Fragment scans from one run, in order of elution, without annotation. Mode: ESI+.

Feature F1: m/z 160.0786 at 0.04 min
56.942 (8)
72.937 (13)
75.026 (15)
92.052 (12)
97.969 (24)
113.964 (100)
118.032 (25)
127.979 (7)
133.065 (5)
136.042 (4)
141.958 (13)

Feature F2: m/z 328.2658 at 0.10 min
75.026 (65)
93.036 (4)
98.984 (100)
117.073 (10)
190.872 (12)
208.883 (20)
218.867 (29)
236.878 (18)
246.862 (66)
264.873 (24)
286.219 (5)

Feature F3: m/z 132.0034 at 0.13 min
72.937 (100)
73.065 (7)
75.026 (11)
78.999 (14)
79.997 (5)
87.044 (4)
88.004 (16)
89.002 (9)
90.948 (11)
105.070 (3)
113.964 (70)
114.966 (3)
115.964 (32)
117.959 (15)
127.979 (5)

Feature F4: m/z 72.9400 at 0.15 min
55.054 (100)
57.296 (41)
62.230 (41)
63.895 (39)

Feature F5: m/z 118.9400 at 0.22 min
56.942 (15)
56.965 (16)
61.007 (4)
72.937 (22)
74.953 (4)
75.026 (19)
77.005 (4)
77.023 (5)
78.998 (4)
79.022 (4)
88.004 (4)
90.948 (13)
91.054 (100)
100.112 (4)
102.013 (9)
113.964 (38)
115.964 (19)

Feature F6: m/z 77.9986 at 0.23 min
56.965 (10)
61.011 (37)
62.018 (7)
63.998 (100)

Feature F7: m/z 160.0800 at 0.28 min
56.942 (7)
72.937 (14)
97.969 (24)
113.963 (100)
127.979 (7)
141.958 (12)

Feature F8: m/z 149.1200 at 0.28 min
59.049 (58)
71.929 (4)
72.937 (12)
73.065 (100)
74.068 (5)
80.992 (3)
87.044 (3)
89.940 (16)
90.903 (10)
96.033 (6)
104.009 (12)
105.033 (5)
105.963 (4)
112.956 (5)
113.940 (3)
113.964 (22)
121.028 (23)
122.019 (9)
130.966 (27)
131.049 (3)
131.930 (22)
132.003 (33)

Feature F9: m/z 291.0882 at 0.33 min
113.964 (7)
115.959 (19)
139.039 (7)
141.960 (4)
146.973 (6)
157.083 (100)
174.901 (5)
185.026 (8)
189.020 (4)
203.036 (5)
205.257 (5)
206.992 (5)
208.914 (5)
217.861 (5)
226.924 (6)
231.875 (8)
245.084 (25)
249.886 (19)
263.093 (6)
273.985 (4)

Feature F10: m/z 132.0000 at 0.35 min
72.937 (100)
78.999 (6)
79.997 (3)
88.004 (8)
89.002 (4)
90.948 (8)
113.964 (72)
114.966 (3)
115.964 (14)
117.959 (7)
127.979 (5)

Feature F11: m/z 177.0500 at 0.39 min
55.935 (6)
56.942 (4)
70.958 (6)
72.937 (9)
75.026 (4)
89.940 (5)
90.948 (5)
96.961 (39)
97.969 (20)
107.950 (6)
112.968 (3)
113.964 (63)
114.972 (10)
114.984 (7)
117.935 (17)
118.032 (6)
127.979 (4)
128.951 (36)
130.966 (7)
130.979 (12)
132.995 (7)
135.945 (9)
141.958 (36)
149.023 (100)
150.026 (6)
158.961 (8)
158.974 (5)
159.946 (5)

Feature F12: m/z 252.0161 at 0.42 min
59.049 (24)
72.937 (9)
101.059 (6)
105.033 (8)
113.964 (24)
115.959 (10)
116.963 (5)
120.057 (100)
121.060 (12)
133.852 (5)
143.162 (5)
149.023 (78)
152.047 (6)
161.998 (7)
163.075 (29)
189.021 (33)
207.031 (8)
212.036 (41)
218.960 (6)
230.047 (8)

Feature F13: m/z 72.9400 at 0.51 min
68.588 (49)
68.728 (33)
72.937 (100)

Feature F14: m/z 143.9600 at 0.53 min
55.054 (5)
61.007 (4)
62.929 (7)
67.935 (3)
69.070 (3)
70.013 (4)
71.049 (4)
83.085 (3)
84.937 (4)
84.960 (100)
85.064 (3)
85.945 (6)
97.101 (6)
98.060 (4)
102.013 (4)
103.955 (43)
104.008 (13)
107.085 (3)
108.961 (4)
113.964 (4)
121.966 (14)
122.019 (13)
125.096 (3)
126.972 (6)

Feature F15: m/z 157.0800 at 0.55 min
54.947 (7)
56.965 (6)
69.070 (7)
70.942 (13)
72.937 (14)
73.937 (5)
74.938 (14)
78.997 (8)
81.070 (4)
93.070 (3)
95.085 (3)
95.973 (34)
97.065 (4)
97.953 (4)
106.992 (8)
111.968 (100)
113.964 (25)
114.965 (11)
115.964 (64)
121.101 (3)
125.984 (7)
129.979 (4)
139.111 (4)
139.963 (13)
157.083 (46)

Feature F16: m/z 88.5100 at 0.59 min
56.965 (61)
61.029 (100)
70.065 (55)
72.044 (15)

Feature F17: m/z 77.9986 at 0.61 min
56.965 (14)
61.011 (44)
63.998 (100)

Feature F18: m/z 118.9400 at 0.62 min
55.934 (4)
56.942 (61)
56.965 (9)
58.065 (4)
59.930 (4)
61.007 (4)
72.937 (94)
74.953 (27)
75.026 (19)
76.025 (4)
76.933 (4)
77.005 (3)
77.023 (3)
77.998 (3)
78.999 (8)
88.004 (13)
90.948 (38)
91.054 (100)
98.962 (3)
100.932 (8)
100.957 (9)
102.013 (10)
113.964 (41)
115.964 (30)
118.943 (25)

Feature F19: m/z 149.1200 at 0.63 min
59.049 (57)
71.929 (4)
72.937 (13)
73.065 (100)
74.068 (3)
80.992 (5)
84.959 (4)
87.028 (3)
87.044 (3)
89.940 (21)
90.903 (6)
96.033 (7)
104.009 (12)
105.033 (7)
107.950 (4)
112.956 (9)
113.940 (5)
113.963 (27)
121.028 (21)
122.019 (10)
130.966 (35)
131.049 (4)
131.930 (14)
132.003 (28)

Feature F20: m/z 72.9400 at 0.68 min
51.929 (36)
53.264 (32)
55.054 (100)
55.196 (43)

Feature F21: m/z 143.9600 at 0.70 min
55.054 (4)
61.007 (5)
62.929 (4)
70.013 (4)
84.937 (3)
84.960 (100)
85.945 (7)
97.101 (5)
98.060 (3)
102.013 (4)
103.955 (34)
104.008 (9)
108.961 (4)
121.966 (12)
122.019 (12)
126.972 (5)

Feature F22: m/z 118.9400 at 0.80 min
55.935 (4)
56.942 (50)
56.965 (4)
59.930 (5)
67.012 (3)
72.937 (73)
74.953 (18)
75.026 (12)
76.933 (4)
77.023 (4)
78.998 (4)
88.004 (11)
90.948 (30)
91.054 (100)
100.112 (4)
100.957 (4)
102.013 (9)
113.963 (34)
115.964 (18)
118.942 (21)

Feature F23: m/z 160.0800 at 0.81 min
56.942 (7)
72.937 (15)
97.969 (25)
113.963 (100)
118.032 (4)
127.979 (7)
141.958 (12)

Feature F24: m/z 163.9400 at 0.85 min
56.942 (4)
56.965 (4)
72.937 (7)
74.953 (9)
82.014 (100)
83.014 (4)
84.960 (29)
86.956 (4)
89.059 (4)
90.948 (6)
99.935 (8)
100.024 (24)
100.956 (3)
100.991 (5)
101.964 (6)
105.033 (8)
117.040 (4)
118.942 (11)
119.975 (4)
121.065 (4)
123.040 (4)
124.024 (4)
127.024 (9)
145.034 (30)
145.065 (12)
146.035 (10)
146.996 (6)
147.032 (4)

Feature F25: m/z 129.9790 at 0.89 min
56.965 (9)
61.007 (4)
68.982 (7)
69.070 (5)
69.983 (27)
70.012 (6)
70.942 (7)
70.980 (62)
71.940 (100)
71.952 (22)
73.064 (4)
75.026 (11)
82.014 (11)
83.014 (34)
84.011 (81)
84.081 (22)
84.960 (27)
87.993 (10)
88.075 (5)
88.952 (23)
88.990 (25)
101.025 (5)
102.022 (13)
111.009 (27)
111.968 (6)
112.006 (67)
112.967 (78)
113.964 (24)

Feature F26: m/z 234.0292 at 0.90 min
84.960 (43)
99.971 (5)
143.998 (7)
144.994 (3)
155.070 (6)
158.928 (6)
162.008 (12)
163.005 (5)
170.945 (10)
173.081 (7)
186.922 (8)
187.064 (5)
188.024 (25)
188.955 (7)
189.021 (12)
192.939 (5)
198.940 (100)
205.074 (6)
206.034 (9)
207.031 (6)
214.917 (7)
216.950 (82)
217.107 (14)
230.967 (4)

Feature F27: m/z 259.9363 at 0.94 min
84.960 (51)
84.996 (5)
129.022 (19)
147.033 (17)
171.946 (4)
172.942 (8)
173.048 (92)
190.954 (4)
191.059 (60)
198.939 (10)
199.941 (56)
200.937 (100)
216.950 (9)
217.952 (47)
218.948 (78)
219.054 (85)
219.897 (4)
231.967 (3)
232.963 (4)
235.962 (3)
236.958 (9)

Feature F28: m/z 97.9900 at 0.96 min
56.965 (100)
61.007 (3)
70.013 (4)
70.980 (4)
71.940 (17)
72.937 (4)

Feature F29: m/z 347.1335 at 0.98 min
75.026 (96)
76.025 (3)
84.960 (13)
93.037 (10)
117.073 (16)
158.928 (4)
186.922 (12)
198.939 (24)
199.940 (3)
200.937 (5)
201.898 (8)
214.917 (100)
216.950 (19)
218.948 (8)
229.893 (8)
232.927 (20)
235.009 (3)
259.939 (3)
286.219 (52)
287.221 (13)
304.229 (16)
305.232 (11)

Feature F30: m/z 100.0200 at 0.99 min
56.965 (100)
61.007 (38)
70.013 (42)
70.980 (5)
79.018 (15)
82.014 (11)

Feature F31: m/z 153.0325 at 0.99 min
68.016 (4)
68.982 (3)
69.983 (11)
70.980 (26)
71.940 (32)
71.952 (9)
73.065 (5)
82.014 (8)
83.014 (19)
84.011 (53)
88.990 (8)
99.935 (14)
102.022 (5)
110.008 (8)
111.009 (41)
112.006 (100)
112.967 (49)
113.009 (4)
116.985 (8)
117.945 (3)
129.020 (9)
130.016 (21)

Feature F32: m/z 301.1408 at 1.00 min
84.959 (51)
158.927 (4)
162.920 (4)
173.978 (4)
186.922 (20)
188.956 (6)
190.914 (28)
196.892 (6)
198.890 (19)
198.940 (18)
199.941 (6)
200.937 (18)
200.973 (5)
208.925 (6)
213.009 (14)
214.917 (87)
214.971 (16)
215.096 (4)
216.950 (7)
218.910 (100)
218.944 (6)
219.897 (8)
231.020 (32)
232.021 (26)
232.926 (21)
233.018 (22)
236.920 (25)
301.139 (8)

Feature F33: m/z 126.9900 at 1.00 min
56.965 (7)
68.982 (65)
82.014 (93)
84.960 (100)
86.993 (26)
96.033 (4)
100.024 (14)
101.008 (3)
110.009 (76)

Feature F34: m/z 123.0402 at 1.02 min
56.965 (43)
61.007 (82)
68.982 (33)
69.983 (4)
70.013 (100)
77.020 (5)
79.018 (37)
82.014 (30)
83.014 (3)
86.025 (3)
86.993 (19)
100.024 (4)

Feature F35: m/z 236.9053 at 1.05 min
84.009 (4)
84.960 (35)
89.059 (13)
90.977 (4)
114.127 (4)
129.022 (18)
147.032 (21)
172.943 (3)
172.977 (3)
173.048 (100)
191.059 (71)
199.941 (24)
200.937 (50)
217.951 (22)
218.947 (42)
219.053 (67)

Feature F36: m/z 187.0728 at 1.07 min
55.935 (11)
73.945 (11)
84.960 (58)
86.956 (12)
96.972 (15)
97.969 (12)
100.957 (16)
101.964 (38)
105.935 (9)
109.101 (10)
112.967 (10)
113.964 (40)
116.951 (13)
117.960 (10)
119.975 (24)
122.060 (34)
138.055 (100)
139.059 (14)
140.962 (9)
141.958 (16)
145.035 (24)
145.930 (17)
146.036 (10)
146.996 (13)
150.055 (54)
151.059 (11)
163.940 (12)
168.065 (30)

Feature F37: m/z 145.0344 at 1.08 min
68.982 (8)
82.014 (17)
84.959 (100)
85.963 (3)
86.993 (6)
110.008 (63)
128.019 (16)

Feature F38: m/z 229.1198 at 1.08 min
52.902 (15)
60.018 (17)
84.960 (27)
96.044 (28)
96.972 (17)
100.076 (100)
113.963 (27)
119.960 (17)
145.929 (73)
151.039 (31)
163.940 (31)
169.097 (41)
187.081 (37)
219.230 (16)

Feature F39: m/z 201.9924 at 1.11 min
56.965 (7)
70.065 (5)
78.997 (23)
84.960 (69)
97.968 (13)
99.969 (8)
102.013 (14)
111.043 (3)
113.964 (27)
115.007 (20)
115.964 (4)
117.979 (3)
119.971 (3)
125.105 (3)
126.092 (4)
129.040 (4)
130.008 (100)
133.017 (6)
137.964 (14)
141.959 (19)
143.032 (5)
143.959 (4)
148.018 (5)
157.070 (5)
161.012 (81)
175.065 (3)
175.081 (20)
191.916 (3)

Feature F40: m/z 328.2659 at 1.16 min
75.026 (100)
93.037 (5)
98.984 (67)
117.073 (17)
189.875 (5)
190.872 (6)
207.886 (4)
208.884 (15)
217.870 (6)
218.868 (7)
235.881 (4)
236.878 (13)
242.755 (4)
245.865 (8)
246.862 (27)
263.875 (6)
264.873 (6)
286.221 (7)
299.821 (3)
320.090 (3)

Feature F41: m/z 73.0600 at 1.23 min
53.878 (18)
55.054 (100)
56.050 (24)
70.789 (19)

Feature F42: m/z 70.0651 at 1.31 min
69.033 (3)
69.045 (12)
70.040 (1)
70.065 (100)

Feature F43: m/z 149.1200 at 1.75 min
59.049 (57)
73.065 (100)
74.068 (3)
84.044 (5)
84.959 (4)
87.044 (4)
89.940 (5)
93.033 (4)
93.070 (4)
103.054 (5)
103.955 (3)
104.009 (6)
105.033 (9)
113.940 (3)
121.028 (24)
121.064 (4)
122.019 (5)
130.966 (7)
131.049 (6)
132.003 (17)

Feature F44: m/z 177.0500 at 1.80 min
55.935 (3)
75.026 (4)
88.039 (7)
96.961 (15)
113.964 (7)
114.971 (5)
117.935 (6)
118.032 (5)
128.951 (16)
130.086 (3)
131.085 (4)
132.065 (4)
134.045 (6)
135.945 (5)
141.959 (4)
149.023 (100)
150.026 (6)
158.961 (4)
160.076 (3)

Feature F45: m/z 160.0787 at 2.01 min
56.942 (7)
72.937 (14)
74.042 (4)
75.026 (18)
92.053 (14)
97.969 (26)
101.060 (3)
113.964 (100)
118.032 (29)
127.979 (7)
133.065 (11)
136.042 (4)
141.958 (12)

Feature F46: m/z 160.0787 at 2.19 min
56.942 (8)
72.937 (14)
74.042 (5)
75.026 (25)
92.053 (19)
97.969 (27)
100.075 (7)
101.060 (4)
113.964 (100)
114.091 (3)
117.070 (3)
118.032 (36)
127.979 (7)
133.065 (16)
136.042 (6)
141.958 (13)

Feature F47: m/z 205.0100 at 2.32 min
55.934 (3)
57.070 (3)
73.945 (2)
87.044 (1)
96.961 (7)
101.964 (1)
105.935 (3)
105.978 (5)
113.071 (4)
113.963 (3)
114.971 (1)
117.934 (4)
128.951 (7)
131.993 (9)
135.945 (4)
141.958 (3)
145.929 (19)
145.954 (1)
149.023 (37)
150.026 (1)
159.022 (7)
163.940 (18)
177.015 (3)
177.955 (1)
186.955 (3)
205.010 (100)

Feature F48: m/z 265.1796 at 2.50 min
59.974 (5)
72.080 (11)
84.011 (6)
101.060 (5)
145.028 (10)
177.054 (100)
177.090 (45)
197.003 (5)

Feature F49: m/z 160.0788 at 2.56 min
56.942 (8)
72.937 (13)
75.026 (16)
92.053 (12)
97.969 (23)
101.950 (6)
113.964 (100)
118.032 (23)
127.979 (7)
133.065 (10)
136.042 (5)
141.959 (12)

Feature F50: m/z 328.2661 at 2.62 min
75.026 (100)
93.036 (4)
98.984 (96)
117.073 (11)
189.055 (10)
259.006 (4)
263.252 (3)
286.219 (6)

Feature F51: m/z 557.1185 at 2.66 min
225.992 (11)
249.992 (5)
268.003 (14)
269.007 (4)
272.985 (3)
281.010 (3)
292.003 (5)
304.003 (43)
339.013 (3)
340.023 (4)
370.034 (100)
371.039 (16)

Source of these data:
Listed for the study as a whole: Bacteria, Fungi
Instrument: Q Exactive Plus
Material: wood shavings extract
Method: reverse phase LC-MS/MS, Q Exactive Plus
Extract: 50% methanol soak
Data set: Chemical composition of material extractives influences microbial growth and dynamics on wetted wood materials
